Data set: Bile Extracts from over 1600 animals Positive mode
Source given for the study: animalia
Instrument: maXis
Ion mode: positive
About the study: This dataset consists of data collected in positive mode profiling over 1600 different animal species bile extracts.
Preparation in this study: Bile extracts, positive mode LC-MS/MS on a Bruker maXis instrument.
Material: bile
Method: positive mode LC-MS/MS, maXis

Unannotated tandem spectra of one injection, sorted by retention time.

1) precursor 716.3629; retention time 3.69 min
1) 120.0858 353
2) 121.0876 33
3) 129.1072 60
4) 155.0880 27
5) 159.0925 41
6) 183.1484 30
7) 185.0609 35
8) 197.1272 37
9) 201.1271 19
10) 213.0930 20
11) 215.1371 38
12) 219.1528 22
13) 229.1559 999
14) 230.1608 134
15) 242.0783 86
16) 263.1393 76
17) 264.1378 20
18) 302.1464 22
19) 327.1699 31
20) 328.2217 36
21) 343.1381 28
22) 355.1669 30
23) 361.1508 226
24) 362.1451 34
25) 389.1415 274
26) 390.1467 71
27) 460.2194 25
28) 488.2112 33

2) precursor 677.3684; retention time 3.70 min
1) 110.0781 130
2) 120.0862 393
3) 127.0929 83
4) 129.1058 100
5) 136.0801 152
6) 150.0639 120
7) 155.0853 759
8) 156.0894 133
9) 159.0901 91
10) 183.1515 88
11) 199.1824 153
12) 201.1208 83
13) 205.1000 207
14) 211.1485 140
15) 226.1183 305
16) 229.1548 363
17) 268.1667 183
18) 274.1568 126
19) 297.1229 376
20) 302.1489 588
21) 303.1504 129
22) 321.1884 92
23) 339.2013 602
24) 399.2602 162
25) 400.2631 88
26) 451.1981 999
27) 452.1994 255
28) 452.2819 263

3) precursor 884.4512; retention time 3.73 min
1) 120.0850 238
2) 136.0807 53
3) 159.0980 45
4) 183.1504 249
5) 187.1112 999
6) 188.1139 101
7) 197.1324 55
8) 201.1233 54
9) 211.1458 132
10) 215.1391 72
11) 229.1569 361
12) 242.0759 62
13) 310.2171 57
14) 314.1694 45
15) 361.1504 206
16) 362.1541 56
17) 389.1396 474
18) 390.1421 100
19) 397.2413 265
20) 398.2496 83
21) 427.2247 45
22) 460.2125 106
23) 488.2095 352
24) 489.2243 66
25) 510.2632 45
26) 585.2681 106
27) 586.2683 62
28) 698.3381 47

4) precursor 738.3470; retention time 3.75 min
1) 110.0770 35
2) 120.0851 80
3) 129.1029 42
4) 136.0793 81
5) 159.0947 29
6) 187.1127 39
7) 201.0949 33
8) 201.1261 130
9) 212.0993 27
10) 215.1430 40
11) 217.0836 57
12) 226.1212 40
13) 229.1236 93
14) 229.1524 132
15) 230.1246 36
16) 230.1599 60
17) 235.1147 28
18) 243.1318 28
19) 295.1631 29
20) 339.2082 28
21) 389.1445 37
22) 390.1471 36
23) 445.1912 36
24) 482.2039 58
25) 625.2603 259
26) 626.2639 84
27) 708.3363 50
28) 738.3427 999

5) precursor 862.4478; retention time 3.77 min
1) 129.1068 91
2) 155.0842 270
3) 159.0955 85
4) 172.1118 187
5) 229.1571 999
6) 230.1581 151
7) 262.1166 128
8) 274.1560 201
9) 302.1502 501
10) 303.1538 78
11) 305.1609 95
12) 333.1517 92
13) 343.1993 217
14) 344.2035 90
15) 376.2229 144
16) 399.2037 82
17) 421.2236 91
18) 435.2038 168
19) 459.2408 100
20) 487.2321 179
21) 530.2944 760
22) 531.2938 296
23) 606.3042 445
24) 607.3124 117
25) 616.2787 76
26) 634.3009 699
27) 635.2999 312
28) 862.4448 286

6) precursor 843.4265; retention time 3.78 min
1) 120.0866 289
2) 129.1071 114
3) 130.0697 65
4) 155.0841 333
5) 189.1247 89
6) 197.1302 75
7) 201.1223 70
8) 213.0802 63
9) 215.1336 77
10) 229.1251 104
11) 229.1554 154
12) 231.0987 63
13) 240.1375 64
14) 240.1745 207
15) 246.1420 78
16) 263.1489 66
17) 268.1665 171
18) 277.0843 74
19) 277.1170 235
20) 343.1981 999
21) 344.2018 409
22) 345.2049 79
23) 351.2020 76
24) 372.1938 199
25) 373.2068 71
26) 431.1876 67
27) 501.2303 117
28) 598.2583 61

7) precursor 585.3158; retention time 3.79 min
1) 102.0615 215
2) 110.0778 224
3) 120.0861 289
4) 129.1070 242
5) 136.0794 319
6) 143.1158 155
7) 159.0938 427
8) 183.1505 368
9) 199.1879 172
10) 200.1457 304
11) 201.0818 185
12) 201.1283 229
13) 211.1434 498
14) 215.1410 348
15) 225.1305 165
16) 227.1722 238
17) 229.1107 258
18) 229.1536 412
19) 233.1601 154
20) 243.1343 999
21) 244.0952 176
22) 245.1239 148
23) 261.1580 198
24) 263.1379 260
25) 324.1898 282
26) 324.2267 504
27) 325.1482 161
28) 471.2983 151

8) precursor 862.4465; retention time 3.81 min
1) 110.0772 233
2) 120.0852 378
3) 129.1060 431
4) 136.0791 378
5) 155.0858 334
6) 159.0943 284
7) 175.1202 211
8) 201.1166 199
9) 215.1428 486
10) 217.0851 179
11) 217.1200 259
12) 229.1201 244
13) 229.1539 999
14) 230.1151 208
15) 230.1597 181
16) 274.1588 374
17) 302.1423 521
18) 303.1467 196
19) 333.1472 176
20) 376.1975 183
21) 435.1910 204
22) 487.2220 209
23) 530.2956 565
24) 531.2996 214
25) 606.2995 229
26) 634.2982 463
27) 635.2979 227
28) 862.4489 263

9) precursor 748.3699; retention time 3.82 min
1) 120.0855 209
2) 129.1044 139
3) 136.0785 237
4) 159.0932 175
5) 166.0922 171
6) 215.1435 191
7) 223.1576 124
8) 227.1038 131
9) 228.1341 188
10) 229.1528 193
11) 230.1575 123
12) 251.1223 999
13) 262.1180 125
14) 263.1380 139
15) 279.1161 869
16) 280.1230 192
17) 329.1493 165
18) 375.2053 207
19) 392.1921 182
20) 393.1602 149
21) 414.2352 233
22) 472.2553 494
23) 473.2711 155
24) 506.2411 226
25) 515.2866 191
26) 653.3085 127
27) 678.3488 155
28) 748.3678 142

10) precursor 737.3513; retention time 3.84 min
1) 110.0789 144
2) 120.0861 175
3) 129.1079 151
4) 130.0689 98
5) 136.0793 999
6) 137.0837 193
7) 147.0494 97
8) 159.0945 487
9) 182.0812 133
10) 183.1557 101
11) 187.1096 104
12) 201.1277 154
13) 207.1135 107
14) 215.1388 264
15) 217.1194 121
16) 229.1191 267
17) 229.1543 349
18) 233.1320 132
19) 243.1377 97
20) 261.1259 160
21) 263.1427 143
22) 317.1885 106
23) 491.2593 102
24) 548.2833 135
25) 553.2482 129
26) 622.0303 189
27) 661.3572 94
28) 735.3718 119

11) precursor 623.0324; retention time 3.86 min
1) 120.0853 63
2) 244.1651 54
3) 274.9358 40
4) 287.9513 45
5) 289.9436 72
6) 290.9290 71
7) 291.9395 52
8) 329.9587 47
9) 331.9531 106
10) 351.9613 66
11) 352.9445 64
12) 353.9556 62
13) 373.9614 68
14) 391.9796 42
15) 393.9722 194
16) 395.9677 47
17) 413.9767 148
18) 415.9747 158
19) 455.9842 217
20) 457.9839 58
21) 475.9944 230
22) 477.9902 400
23) 478.9872 65
24) 540.0054 975
25) 541.0062 98
26) 558.0168 303
27) 559.0163 42
28) 623.0309 999

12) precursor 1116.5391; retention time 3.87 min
1) 169.1387 198
2) 197.1310 41
3) 242.1140 51
4) 263.1421 179
5) 326.2306 46
6) 350.1758 39
7) 376.2182 34
8) 389.1906 36
9) 417.1695 130
10) 418.1773 47
11) 425.3112 62
12) 438.2243 76
13) 475.2958 35
14) 486.2492 56
15) 489.3107 38
16) 504.2458 999
17) 505.2472 279
18) 506.2592 82
19) 514.2294 72
20) 531.2522 455
21) 532.2531 128
22) 588.3653 75
23) 613.3029 116
24) 614.2953 47
25) 694.3051 81
26) 700.3685 103
27) 701.3640 59
28) 701.3995 49

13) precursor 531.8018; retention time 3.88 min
1) 110.0774 82
2) 120.0860 177
3) 126.0587 81
4) 129.1066 96
5) 159.1018 82
6) 167.1129 86
7) 169.0659 113
8) 183.1558 205
9) 186.0887 230
10) 195.1156 154
11) 211.1499 119
12) 217.1446 108
13) 226.1569 83
14) 229.1143 111
15) 229.1543 999
16) 230.1579 177
17) 240.1258 75
18) 244.0931 69
19) 283.1415 135
20) 284.1357 71
21) 286.1419 74
22) 308.1918 76
23) 314.1835 102
24) 342.1768 120
25) 411.2375 152
26) 439.1858 78
27) 439.2388 193
28) 440.2339 73

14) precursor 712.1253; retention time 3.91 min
1) 110.0778 194
2) 120.0859 307
3) 129.1072 477
4) 136.0792 223
5) 156.0801 277
6) 171.1515 139
7) 199.1100 321
8) 199.1832 455
9) 227.1034 490
10) 227.1766 788
11) 228.1373 194
12) 229.1555 393
13) 231.1150 291
14) 249.1259 999
15) 250.1294 186
16) 259.1083 209
17) 263.1470 142
18) 277.1200 519
19) 314.1490 140
20) 319.1403 146
21) 326.1731 205
22) 326.2467 422
23) 360.1540 265
24) 378.1662 150
25) 447.2352 141
26) 454.2302 153
27) 584.2972 173
28) 655.3336 183

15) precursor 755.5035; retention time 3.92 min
1) 110.0763 67
2) 120.0871 88
3) 129.1082 84
4) 159.0956 72
5) 169.0992 56
6) 183.1490 58
7) 186.1261 285
8) 197.1317 56
9) 199.1469 63
10) 200.1441 55
11) 213.1603 122
12) 214.1201 865
13) 215.1260 111
14) 229.1569 88
15) 231.1728 111
16) 299.2064 107
17) 312.2294 99
18) 313.1859 181
19) 327.2021 999
20) 328.2035 168
21) 409.2484 60
22) 412.2576 77
23) 426.2694 462
24) 427.2791 120
25) 525.3401 292
26) 526.3282 55
27) 624.3946 77
28) 625.4152 49

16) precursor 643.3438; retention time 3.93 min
1) 110.0761 56
2) 120.0859 417
3) 121.0869 26
4) 129.1071 71
5) 136.0798 45
6) 159.0952 25
7) 169.1406 33
8) 183.1541 62
9) 185.1671 26
10) 197.1320 35
11) 201.0925 25
12) 201.1204 29
13) 205.1009 52
14) 211.1492 32
15) 215.1404 999
16) 216.1412 127
17) 217.1376 54
18) 226.1219 32
19) 229.1562 272
20) 230.1602 51
21) 235.1212 24
22) 245.1263 26
23) 254.1490 83
24) 263.1404 48
25) 282.1374 34
26) 302.1525 108
27) 362.2111 32
28) 401.2073 28

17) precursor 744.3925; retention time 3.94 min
1) 110.0762 117
2) 120.0863 208
3) 127.0913 170
4) 129.1072 200
5) 130.0684 123
6) 136.0815 115
7) 155.0834 461
8) 159.0962 147
9) 173.1290 107
10) 182.0901 96
11) 201.1235 126
12) 215.1301 112
13) 228.1392 123
14) 229.1190 264
15) 229.1565 999
16) 230.1609 133
17) 231.1059 112
18) 243.1343 105
19) 251.1248 120
20) 269.1644 112
21) 286.1764 595
22) 302.1503 101
23) 342.1429 132
24) 343.1527 117
25) 360.1598 344
26) 413.2225 142
27) 441.2093 166
28) 516.2502 126

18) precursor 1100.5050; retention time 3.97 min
1) 225.1276 147
2) 241.0774 85
3) 243.1337 161
4) 245.0783 132
5) 259.0943 331
6) 354.1651 283
7) 355.1620 123
8) 358.1530 121
9) 372.1795 84
10) 465.2090 99
11) 469.1996 93
12) 483.2105 999
13) 484.2120 217
14) 487.2081 203
15) 505.2100 111
16) 568.2958 95
17) 578.2764 84
18) 596.2189 87
19) 596.2961 544
20) 597.2902 177
21) 598.2942 108
22) 616.2448 125
23) 618.2977 118
24) 725.3359 385
25) 726.3356 188
26) 840.3564 125
27) 841.3615 100
28) 969.3909 112

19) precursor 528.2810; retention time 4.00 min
1) 110.0760 194
2) 120.0825 64
3) 130.0727 151
4) 132.0913 79
5) 144.0863 91
6) 154.0628 65
7) 155.0845 56
8) 156.0578 66
9) 159.0953 999
10) 160.0978 70
11) 170.0639 68
12) 173.1325 85
13) 175.1261 57
14) 183.1122 159
15) 185.1013 144
16) 186.1064 90
17) 187.0928 152
18) 195.0928 63
19) 202.0596 75
20) 229.1607 84
21) 230.0926 60
22) 244.0779 151
23) 257.1000 57
24) 301.1562 310
25) 306.1973 83
26) 335.2350 73
27) 367.1216 61
28) 508.2668 60

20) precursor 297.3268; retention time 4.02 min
1) 97.1059 53
2) 98.1003 56
3) 114.1101 114
4) 114.1330 575
5) 115.1389 38
6) 130.0891 27
7) 184.1094 56
8) 198.1447 30
9) 199.0913 34
10) 204.0820 30
11) 211.0761 33
12) 212.0904 31
13) 233.1418 34
14) 252.2183 101
15) 252.2690 999
16) 253.2755 262
17) 254.1664 28
18) 254.2764 45
19) 279.1168 32
20) 282.2074 33

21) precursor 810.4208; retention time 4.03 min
1) 110.0782 115
2) 120.0867 97
3) 155.0835 105
4) 187.0764 121
5) 201.1195 101
6) 212.1051 256
7) 213.1011 131
8) 227.0684 104
9) 227.1015 97
10) 228.1420 117
11) 229.1192 401
12) 229.1569 999
13) 230.1612 166
14) 233.1673 97
15) 235.1220 95
16) 240.1384 121
17) 251.1017 127
18) 263.1402 96
19) 280.1609 105
20) 297.3175 131
21) 325.1902 185
22) 328.1267 117
23) 338.1042 95
24) 356.1093 393
25) 441.1880 213
26) 453.2364 169
27) 469.1951 407
28) 582.2412 102

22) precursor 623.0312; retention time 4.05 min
1) 110.0773 84
2) 120.0846 51
3) 185.1685 96
4) 245.9387 41
5) 247.1107 150
6) 269.9379 40
7) 289.9431 71
8) 290.9346 42
9) 329.9591 54
10) 331.9561 107
11) 349.9655 37
12) 351.9597 73
13) 352.9445 41
14) 353.9506 48
15) 393.9710 225
16) 413.9798 137
17) 415.9738 115
18) 455.9860 215
19) 457.9906 52
20) 475.9922 231
21) 477.9888 355
22) 478.9893 41
23) 529.1987 39
24) 540.0060 991
25) 541.0066 127
26) 558.0156 299
27) 559.0268 45
28) 623.0320 999

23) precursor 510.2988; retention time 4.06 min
1) 109.1092 51
2) 110.0786 43
3) 119.0923 29
4) 120.0866 44
5) 127.0363 587
6) 127.1139 84
7) 128.0375 43
8) 137.0985 81
9) 169.1219 57
10) 171.0290 34
11) 179.1472 57
12) 185.0619 30
13) 185.1040 94
14) 186.1107 36
15) 219.1767 28
16) 263.2027 180
17) 264.2083 43
18) 265.1015 137
19) 281.1339 116
20) 281.2112 421
21) 282.2107 122
22) 407.2346 999
23) 408.2386 206
24) 409.2351 60
25) 423.2329 88
26) 466.3103 365
27) 467.3148 128
28) 468.3409 31

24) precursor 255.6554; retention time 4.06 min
1) 103.0306 54
2) 109.1089 57
3) 110.0648 60
4) 112.1159 55
5) 126.0300 109
6) 127.0367 520
7) 128.0376 111
8) 129.0287 58
9) 133.1013 52
10) 137.0926 86
11) 143.0316 65
12) 153.0033 128
13) 168.0688 52
14) 170.9875 61
15) 171.0201 193
16) 175.1186 71
17) 177.0997 86
18) 178.1317 51
19) 179.1529 53
20) 185.0715 240
21) 185.0989 999
22) 186.1041 555
23) 187.1060 100
24) 188.1121 62
25) 192.1363 56
26) 213.0713 105
27) 219.1867 73
28) 230.0894 73

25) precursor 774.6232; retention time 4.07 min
1) 120.0842 999
2) 121.0890 174
3) 129.1082 260
4) 136.0815 350
5) 159.0938 187
6) 166.0898 353
7) 201.1276 144
8) 213.1635 135
9) 228.1292 143
10) 229.1597 278
11) 230.1472 219
12) 263.1377 131
13) 272.1794 170
14) 300.1694 152
15) 342.2003 415
16) 411.1977 140
17) 414.2375 229
18) 422.2158 513
19) 422.7170 228
20) 423.1988 195
21) 479.2611 138
22) 500.2840 188
23) 515.2789 206
24) 528.2798 464
25) 529.2935 155
26) 641.3616 253
27) 710.3073 212
28) 772.4505 271

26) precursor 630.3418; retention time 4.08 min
1) 110.0772 389
2) 120.0866 163
3) 129.1069 127
4) 130.0951 133
5) 147.1148 165
6) 159.0990 111
7) 173.1291 161
8) 185.1674 999
9) 186.1676 126
10) 201.1071 148
11) 212.1046 147
12) 213.1610 323
13) 218.1533 284
14) 229.1055 172
15) 235.0960 110
16) 242.1497 113
17) 257.1446 149
18) 266.1333 105
19) 267.1097 107
20) 311.1706 104
21) 325.1882 163
22) 328.1724 101
23) 414.1754 167
24) 418.2732 145
25) 501.2063 98
26) 529.1980 248
27) 530.2114 114
28) 628.3487 96

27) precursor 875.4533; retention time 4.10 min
1) 110.0778 117
2) 129.1072 120
3) 159.0965 243
4) 201.1250 120
5) 203.0712 89
6) 227.1772 195
7) 229.1570 207
8) 243.1353 321
9) 270.1163 103
10) 270.1483 86
11) 288.1535 210
12) 298.1156 169
13) 301.1560 317
14) 316.1509 999
15) 317.1579 138
16) 318.1793 246
17) 356.2229 86
18) 401.2396 107
19) 427.1864 110
20) 429.2273 418
21) 430.2228 98
22) 445.1859 157
23) 540.2559 117
24) 558.2749 526
25) 559.2852 171
26) 631.2616 88
27) 744.3570 199
28) 745.3679 114

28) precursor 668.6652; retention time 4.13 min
1) 101.0758 93
2) 173.1321 999
3) 174.1357 115
4) 175.1216 190
5) 201.1260 527
6) 202.1295 66
7) 229.1182 85
8) 242.1517 158
9) 260.1064 114
10) 298.1053 85
11) 300.1536 116
12) 304.1610 83
13) 316.1140 166
14) 330.1649 166
15) 375.1990 184
16) 401.1999 125
17) 411.1891 91
18) 429.2032 129
19) 446.2327 373
20) 447.2408 91
21) 498.2164 114
22) 516.2327 196
23) 517.2721 550
24) 518.2712 151
25) 611.3058 91
26) 629.3176 202
27) 630.3560 230
28) 631.3417 66

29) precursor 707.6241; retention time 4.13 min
1) 110.0760 155
2) 129.1070 487
3) 136.0811 286
4) 156.0803 426
5) 199.1116 468
6) 209.1049 123
7) 227.1040 999
8) 228.1104 125
9) 228.1344 209
10) 231.1150 247
11) 240.1355 149
12) 259.1075 131
13) 266.1637 175
14) 298.1791 111
15) 314.1519 228
16) 319.1411 225
17) 326.1721 311
18) 360.1560 440
19) 447.2345 179
20) 454.2285 184
21) 506.2683 112
22) 565.7942 112
23) 584.2984 325
24) 586.2535 117
25) 617.8315 148
26) 619.8372 117
27) 620.3317 123
28) 655.3320 281

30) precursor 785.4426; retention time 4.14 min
1) 129.1098 66
2) 136.0783 160
3) 199.1519 95
4) 199.1839 369
5) 200.1908 61
6) 201.1275 94
7) 227.1773 999
8) 228.1790 172
9) 229.1251 59
10) 229.1550 190
11) 230.1333 61
12) 263.1344 86
13) 277.1589 71
14) 281.2250 71
15) 312.2266 122
16) 326.2438 587
17) 327.2477 157
18) 390.2302 67
19) 397.3202 100
20) 425.3117 307
21) 426.3093 94
22) 445.1992 79
23) 475.2962 157
24) 489.3116 133
25) 491.2447 59
26) 560.3806 118
27) 588.3699 102
28) 783.4442 63

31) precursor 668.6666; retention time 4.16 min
1) 104.0594 105
2) 173.1319 999
3) 174.1348 127
4) 175.1214 162
5) 201.1265 457
6) 229.1193 71
7) 242.1526 140
8) 260.1084 184
9) 298.1036 125
10) 300.1509 115
11) 316.1125 202
12) 330.1634 182
13) 371.1971 71
14) 373.1910 96
15) 375.1976 221
16) 401.2036 111
17) 411.1891 106
18) 429.2054 118
19) 446.2336 414
20) 447.2382 87
21) 498.2147 134
22) 516.2314 125
23) 517.2704 547
24) 518.2773 134
25) 611.3008 86
26) 622.0336 100
27) 629.3163 159
28) 630.3472 252

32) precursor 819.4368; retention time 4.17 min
1) 101.0754 58
2) 110.0744 145
3) 120.0874 59
4) 129.1021 77
5) 147.0787 86
6) 159.0770 69
7) 175.1194 62
8) 187.1097 115
9) 189.0916 61
10) 201.1280 110
11) 206.1295 89
12) 223.1554 744
13) 224.1576 100
14) 227.1707 56
15) 229.1553 151
16) 251.0912 64
17) 251.1526 999
18) 252.1568 131
19) 314.1671 80
20) 389.1897 61
21) 446.2390 58
22) 518.2274 87
23) 534.2369 61
24) 654.3483 88
25) 655.3315 64
26) 767.4354 78
27) 768.4642 66
28) 817.4247 64

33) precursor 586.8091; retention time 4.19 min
1) 102.0614 46
2) 110.0768 57
3) 120.0883 174
4) 129.1063 111
5) 136.0805 216
6) 141.1004 70
7) 156.1058 58
8) 159.0973 108
9) 169.1380 44
10) 173.0685 44
11) 181.1051 47
12) 201.0790 65
13) 201.1259 999
14) 202.1227 61
15) 207.1036 48
16) 212.1134 62
17) 213.1133 47
18) 223.1524 43
19) 227.1596 47
20) 229.1230 177
21) 229.1614 112
22) 251.1245 48
23) 252.1150 46
24) 260.1400 56
25) 270.1856 72
26) 475.2510 48
27) 532.3104 77
28) 550.3206 57

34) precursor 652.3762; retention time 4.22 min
1) 110.0756 187
2) 120.0861 156
3) 129.1056 185
4) 132.1046 50
5) 136.0793 50
6) 159.0929 63
7) 159.1142 51
8) 175.1186 50
9) 187.1065 58
10) 187.1543 53
11) 201.1241 142
12) 215.1411 62
13) 217.1243 49
14) 223.1574 248
15) 251.1487 170
16) 263.1414 999
17) 264.1423 157
18) 284.1481 57
19) 302.1514 109
20) 322.1829 71
21) 353.1825 65
22) 381.1815 53
23) 392.1806 50
24) 410.2003 49
25) 438.2142 48
26) 456.2196 62
27) 606.2987 60
28) 622.0419 49

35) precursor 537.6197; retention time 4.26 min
1) 129.1057 104
2) 136.0799 314
3) 137.0850 28
4) 141.1067 49
5) 156.1049 65
6) 171.0798 31
7) 175.1242 99
8) 183.1180 53
9) 184.1024 54
10) 189.0881 53
11) 199.0748 29
12) 201.1265 999
13) 202.1285 87
14) 217.0852 156
15) 217.1386 30
16) 229.1190 93
17) 249.1629 61
18) 251.1039 98
19) 260.1472 71
20) 277.1570 34
21) 279.0999 81
22) 287.1357 34
23) 380.1442 122
24) 392.1765 37
25) 405.2119 69
26) 493.2258 29
27) 518.2890 120
28) 519.2987 46

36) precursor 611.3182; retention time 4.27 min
1) 102.0471 60
2) 120.0817 89
3) 129.1062 146
4) 136.0797 168
5) 159.0977 63
6) 181.1034 60
7) 183.1235 81
8) 187.1091 67
9) 189.0942 56
10) 199.0956 56
11) 199.1760 61
12) 201.1253 999
13) 202.1363 90
14) 203.1338 58
15) 217.0826 133
16) 229.1189 166
17) 231.0999 79
18) 251.0975 80
19) 255.1715 57
20) 260.1268 69
21) 261.1530 61
22) 277.1419 70
23) 286.1388 63
24) 330.1339 62
25) 380.1198 91
26) 392.1726 69
27) 427.1857 64
28) 462.1941 61

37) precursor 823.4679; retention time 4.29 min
1) 110.0775 139
2) 129.1073 210
3) 136.0793 393
4) 141.1085 122
5) 159.0979 146
6) 169.0974 346
7) 215.1447 111
8) 217.1160 128
9) 221.0864 114
10) 229.1608 189
11) 243.1473 133
12) 249.1630 999
13) 250.1655 259
14) 251.1542 182
15) 277.1597 612
16) 284.1313 292
17) 337.2505 147
18) 341.1659 135
19) 357.1732 205
20) 385.1671 459
21) 386.1780 133
22) 462.2634 330
23) 469.3148 111
24) 538.2711 169
25) 554.2424 127
26) 560.2712 139
27) 561.2576 165
28) 731.7468 125

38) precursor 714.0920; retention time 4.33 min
1) 110.0753 169
2) 120.0854 249
3) 129.1058 277
4) 147.0833 280
5) 175.1192 222
6) 185.1681 120
7) 187.1141 150
8) 199.1828 145
9) 201.1258 999
10) 209.1427 242
11) 213.0175 343
12) 215.1362 265
13) 227.1004 143
14) 229.1215 510
15) 229.1533 182
16) 237.1377 165
17) 240.1287 120
18) 243.1293 134
19) 244.1658 252
20) 286.1219 181
21) 312.1522 142
22) 325.0400 174
23) 352.1677 255
24) 462.2636 158
25) 472.2372 135
26) 518.3098 335
27) 631.3802 367
28) 632.4131 212

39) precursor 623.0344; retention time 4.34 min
1) 125.9964 39
2) 269.9394 52
3) 289.9430 83
4) 290.9304 48
5) 291.9413 37
6) 292.9285 38
7) 311.9500 42
8) 331.9512 134
9) 333.9513 55
10) 349.9640 44
11) 351.9594 95
12) 353.9543 46
13) 373.9648 54
14) 393.9700 247
15) 395.9655 38
16) 413.9782 147
17) 415.9716 132
18) 455.9880 211
19) 456.9939 38
20) 457.9886 52
21) 475.9917 219
22) 477.9908 374
23) 478.9784 55
24) 540.0055 999
25) 541.0114 108
26) 558.0178 326
27) 559.0206 43
28) 623.0338 816

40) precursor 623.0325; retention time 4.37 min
1) 248.9777 50
2) 269.9374 83
3) 274.9361 37
4) 287.9527 55
5) 289.9454 91
6) 290.9260 54
7) 291.9411 58
8) 331.9556 119
9) 333.9491 47
10) 351.9599 102
11) 352.9457 49
12) 353.9579 54
13) 373.9632 48
14) 393.9709 265
15) 395.9647 45
16) 413.9771 177
17) 415.9709 186
18) 416.9569 46
19) 455.9854 243
20) 457.9825 66
21) 475.9915 255
22) 477.9897 403
23) 478.9825 56
24) 540.0080 999
25) 541.0087 130
26) 558.0169 357
27) 559.0251 39
28) 623.0338 933

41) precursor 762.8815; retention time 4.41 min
1) 120.0834 89
2) 129.1047 118
3) 136.0795 82
4) 159.0799 125
5) 175.1175 108
6) 187.0727 227
7) 201.1257 999
8) 202.1276 139
9) 229.1221 407
10) 229.1628 121
11) 230.1131 154
12) 242.1230 73
13) 243.1354 117
14) 245.0811 96
15) 258.1044 99
16) 286.1375 114
17) 288.2003 94
18) 316.1161 188
19) 328.1129 89
20) 330.1512 76
21) 387.1862 70
22) 417.2501 106
23) 418.2420 78
24) 445.1858 84
25) 545.3051 188
26) 625.5147 79
27) 673.2894 69
28) 673.3449 80

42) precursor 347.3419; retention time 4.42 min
1) 98.1044 115
2) 99.1094 26
3) 105.0745 46
4) 110.1063 26
5) 111.1092 45
6) 114.1320 716
7) 115.1351 47
8) 119.0891 32
9) 120.0849 36
10) 121.0985 20
11) 124.1166 41
12) 130.0704 23
13) 136.1156 26
14) 138.1333 18
15) 150.1312 27
16) 152.1481 18
17) 163.1427 22
18) 166.1694 17
19) 179.1485 17
20) 188.1444 87
21) 189.1487 17
22) 192.1799 42
23) 218.1861 23
24) 234.1453 162
25) 235.1535 18
26) 302.2849 999
27) 303.2884 205
28) 304.2927 45

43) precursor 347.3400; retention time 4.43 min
1) 95.0935 39
2) 98.1029 112
3) 105.0739 25
4) 110.0774 34
5) 110.1013 40
6) 111.1104 32
7) 114.1331 809
8) 115.1379 65
9) 120.0837 39
10) 122.1014 30
11) 124.1162 94
12) 125.1222 31
13) 132.0876 39
14) 137.1247 24
15) 148.1190 22
16) 151.1410 28
17) 175.0953 25
18) 178.1539 27
19) 179.1511 24
20) 188.1440 140
21) 189.1486 43
22) 192.1730 49
23) 218.1933 24
24) 234.1517 175
25) 235.1509 57
26) 302.2076 31
27) 302.2823 999
28) 303.2865 201

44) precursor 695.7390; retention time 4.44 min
1) 120.0845 116
2) 129.1043 214
3) 145.1011 147
4) 147.1124 180
5) 157.1375 157
6) 159.0745 110
7) 175.1250 117
8) 184.0843 142
9) 185.1357 173
10) 189.0865 366
11) 190.0916 119
12) 201.1227 432
13) 215.1403 125
14) 217.0833 999
15) 218.0812 120
16) 225.1216 140
17) 229.1553 150
18) 235.0906 144
19) 258.1473 126
20) 263.1395 592
21) 306.3001 127
22) 330.1594 178
23) 353.1876 131
24) 362.1956 270
25) 475.2882 145
26) 498.2573 139
27) 574.3381 205
28) 622.0189 117

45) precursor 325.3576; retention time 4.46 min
1) 95.0730 30
2) 97.0612 22
3) 98.1034 38
4) 105.0782 28
5) 110.0767 34
6) 114.1084 102
7) 114.1346 762
8) 115.1346 41
9) 120.0858 52
10) 133.0174 21
11) 136.0815 29
12) 146.0749 33
13) 151.0862 22
14) 175.0987 42
15) 182.1183 22
16) 208.0893 24
17) 209.0666 23
18) 215.1961 24
19) 226.1651 21
20) 228.1395 24
21) 237.0669 22
22) 251.0306 38
23) 267.0873 24
24) 278.2861 35
25) 280.2212 31
26) 280.2997 999
27) 281.3029 242
28) 282.3097 80

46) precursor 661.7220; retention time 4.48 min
1) 129.1079 51
2) 130.0895 28
3) 136.0802 27
4) 147.1150 78
5) 156.0770 28
6) 156.1025 29
7) 183.1121 48
8) 185.1306 31
9) 199.1837 29
10) 201.1254 999
11) 202.1248 149
12) 215.1428 39
13) 229.1195 251
14) 230.1171 65
15) 240.1433 35
16) 243.1330 77
17) 257.1618 56
18) 258.1430 54
19) 275.1749 43
20) 288.1593 34
21) 298.2101 37
22) 309.1509 33
23) 342.2029 63
24) 345.1665 27
25) 362.2042 165
26) 428.2396 31
27) 475.2882 79
28) 574.3527 124

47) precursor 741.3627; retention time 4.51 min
1) 120.0699 200
2) 120.0872 101
3) 129.1067 264
4) 136.0810 207
5) 171.0746 157
6) 173.1301 113
7) 187.0704 202
8) 189.0923 203
9) 199.1938 97
10) 201.1244 999
11) 202.1269 218
12) 203.0744 227
13) 207.1012 430
14) 215.1392 147
15) 229.1182 592
16) 229.1529 124
17) 230.1158 206
18) 243.1400 118
19) 259.0930 99
20) 286.1007 160
21) 312.1583 142
22) 316.1128 154
23) 322.1331 136
24) 330.1644 152
25) 389.1836 97
26) 417.1824 121
27) 738.3502 103
28) 739.3705 101

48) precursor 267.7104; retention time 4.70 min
1) 95.0596 114
2) 109.0725 114
3) 112.0916 263
4) 114.0674 126
5) 114.1108 110
6) 116.0732 215
7) 119.0636 119
8) 121.0836 161
9) 123.0613 105
10) 131.1349 137
11) 135.1205 143
12) 143.0848 132
13) 149.1115 141
14) 153.0887 113
15) 158.1007 117
16) 159.0782 148
17) 171.0847 230
18) 175.1199 999
19) 177.1425 119
20) 196.0484 119
21) 196.0743 131
22) 197.1102 138
23) 201.0970 163
24) 203.1232 153
25) 230.1311 195
26) 245.1691 189
27) 259.1864 119
28) 267.7121 152

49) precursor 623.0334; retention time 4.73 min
1) 289.9431 68
2) 290.9320 54
3) 291.9393 50
4) 309.9505 39
5) 331.9552 114
6) 351.9576 102
7) 352.9457 45
8) 353.9532 75
9) 373.9584 60
10) 391.9742 38
11) 393.9698 292
12) 395.9613 46
13) 413.9772 152
14) 415.9696 155
15) 455.9822 171
16) 457.9790 58
17) 475.9940 209
18) 477.9867 411
19) 540.0042 997
20) 541.0060 142
21) 558.0144 342
22) 559.0173 41
23) 623.0322 999

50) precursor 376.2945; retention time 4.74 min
1) 95.0641 160
2) 110.0748 28
3) 122.0779 82
4) 133.0684 30
5) 135.0968 47
6) 135.1264 32
7) 136.0978 44
8) 149.1142 30
9) 238.2467 41
10) 301.2654 93
11) 303.2784 999
12) 304.2858 184
13) 306.2273 37
14) 306.2540 27
15) 308.2614 30
16) 309.2536 35
17) 313.2448 28
18) 315.2778 36
19) 328.2729 45
20) 330.2258 54
21) 330.2881 518
22) 331.2917 164
23) 332.2993 205
24) 359.2311 28
25) 360.2883 46
26) 361.2919 40
27) 374.2829 71
28) 376.2941 543

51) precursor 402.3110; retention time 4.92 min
1) 95.0669 129
2) 95.0935 16
3) 109.0797 16
4) 121.0815 31
5) 122.0803 27
6) 123.0843 20
7) 124.0902 16
8) 133.0820 23
9) 135.0964 30
10) 136.1058 24
11) 166.0660 21
12) 246.1991 18
13) 327.2848 32
14) 329.2252 54
15) 329.2929 999
16) 330.2971 271
17) 331.3080 44
18) 339.2662 37
19) 341.2917 36
20) 342.3012 25
21) 356.2323 19
22) 356.3054 619
23) 357.3080 150
24) 358.3183 275
25) 359.3222 58
26) 385.2883 23
27) 400.2930 75
28) 402.3104 740
